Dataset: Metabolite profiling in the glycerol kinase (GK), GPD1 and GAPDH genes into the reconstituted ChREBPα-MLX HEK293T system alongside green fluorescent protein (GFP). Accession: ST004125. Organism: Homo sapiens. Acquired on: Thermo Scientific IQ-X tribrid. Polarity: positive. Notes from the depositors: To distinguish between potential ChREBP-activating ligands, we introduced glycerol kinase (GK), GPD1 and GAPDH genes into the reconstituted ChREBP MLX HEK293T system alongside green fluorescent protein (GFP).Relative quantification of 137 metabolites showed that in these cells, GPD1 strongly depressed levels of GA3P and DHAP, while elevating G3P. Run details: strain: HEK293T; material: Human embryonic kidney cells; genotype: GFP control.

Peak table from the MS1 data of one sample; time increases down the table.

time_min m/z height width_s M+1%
4.25 309.145 3.6e4 15 -
4.25 182.093 3.5e4 10 -
4.25 156.102 3.5e4 9 -
4.25 259.093 3.4e4 9 -
4.27 276.144 4.6e5 15 16
4.27 466.197 4.0e5 9 22
4.27 293.117 1.5e5 7 -
4.27 203.082 7.4e4 7 -
4.27 176.092 7.3e4 16 -
4.27 292.139 6.4e4 13 -
4.27 229.095 5.2e4 7 -
4.27 226.108 5.1e4 9 -
4.27 193.105 3.5e4 7 -
4.27 208.100 3.5e4 10 -
4.27 210.088 3.5e4 9 -
4.30 152.057 1.7e5 12 -
4.30 186.087 1.3e5 7 -
4.30 309.091 7.5e4 7 -
4.30 87.092 4.7e4 10 -
4.30 288.156 3.7e4 10 -
4.32 276.181 3.1e5 15 17
4.32 158.124 2.3e5 13 -
4.32 208.064 1.4e5 18 -
4.32 226.082 1.4e5 9 -
4.32 158.128 8.2e4 9 -
4.32 268.118 6.1e4 7 -
4.32 216.171 5.8e4 9 -
4.32 191.103 4.8e4 9 -
4.32 464.182 3.4e4 9 -
4.35 315.228 4.1e5 9 17
4.35 274.092 1.7e5 13 -
4.35 292.103 1.4e5 10 -
4.35 324.129 9.6e4 24 -
4.37 159.115 9.9e4 9 -
4.40 184.061 5.9e5 9 -
4.40 136.062 3.1e5 16 -
4.40 479.179 2.0e5 9 26
4.40 147.077 1.6e5 7 -
4.40 239.088 1.5e5 22 -
4.40 174.076 1.2e5 10 -
4.40 253.130 1.1e5 7 -
4.40 252.123 1.0e5 6 -
4.40 362.086 1.0e5 7 -
4.40 169.097 7.3e4 9 -
4.40 436.187 6.7e4 6 -
4.40 178.108 6.6e4 7 -
4.40 110.071 5.5e4 21 -
4.40 310.176 5.4e4 7 -
4.40 340.133 5.0e4 18 -
4.42 146.118 4.3e5 13 -
4.42 100.112 2.3e5 16 -
4.42 167.083 1.5e5 4 -
4.42 148.061 1.4e5 4 -
4.42 106.050 1.1e5 7 -
4.42 192.087 1.1e5 9 -
4.42 341.183 1.1e5 37 -
4.42 260.150 9.8e4 13 -
4.42 287.160 8.1e4 7 -
4.42 230.139 7.2e4 15 -
4.42 280.096 4.5e4 9 -
4.44 159.065 4.5e5 12 -
4.44 375.250 2.7e5 9 -
4.44 237.091 2.1e5 25 -
4.44 384.177 1.9e5 10 -
4.44 212.074 1.4e5 13 -
4.44 425.207 7.9e4 19 -
4.47 120.084 4.4e5 15 -
4.47 239.120 3.8e5 19 -
4.47 239.118 3.3e5 19 -
4.47 218.158 2.6e5 10 -
4.47 239.129 8.4e4 36 -
4.47 218.991 8.1e4 12 -
4.47 74.060 5.9e4 65 -
4.47 79.054 5.4e4 10 -
4.47 142.086 5.2e4 31 -
4.49 219.137 4.6e5 12 -
4.49 435.271 1.9e5 7 -
4.49 165.524 1.3e5 10 -
4.49 166.652 1.3e5 10 -
4.52 107.049 4.8e5 10 -
4.52 170.081 2.3e5 13 -
4.52 268.133 2.1e5 7 -
4.52 148.076 1.6e5 10 -
4.52 91.054 1.5e5 10 -
4.52 118.065 1.4e5 9 -
4.52 190.086 1.3e5 7 -
4.52 732.553 1.0e5 13 -
4.52 217.292 8.6e4 10 -
4.52 297.159 7.7e4 18 -
4.54 241.110 4.6e5 19 -
4.54 85.029 3.2e5 12 -
4.54 298.115 2.0e5 10 -
4.54 352.165 1.6e5 13 -
4.54 379.165 1.5e5 7 -
4.54 234.098 1.3e5 6 -
4.54 93.070 1.2e5 9 -
4.54 548.297 7.3e4 12 -
4.57 172.061 5.1e5 7 -
4.57 227.043 1.8e5 7 -
4.57 139.098 1.1e5 12 -
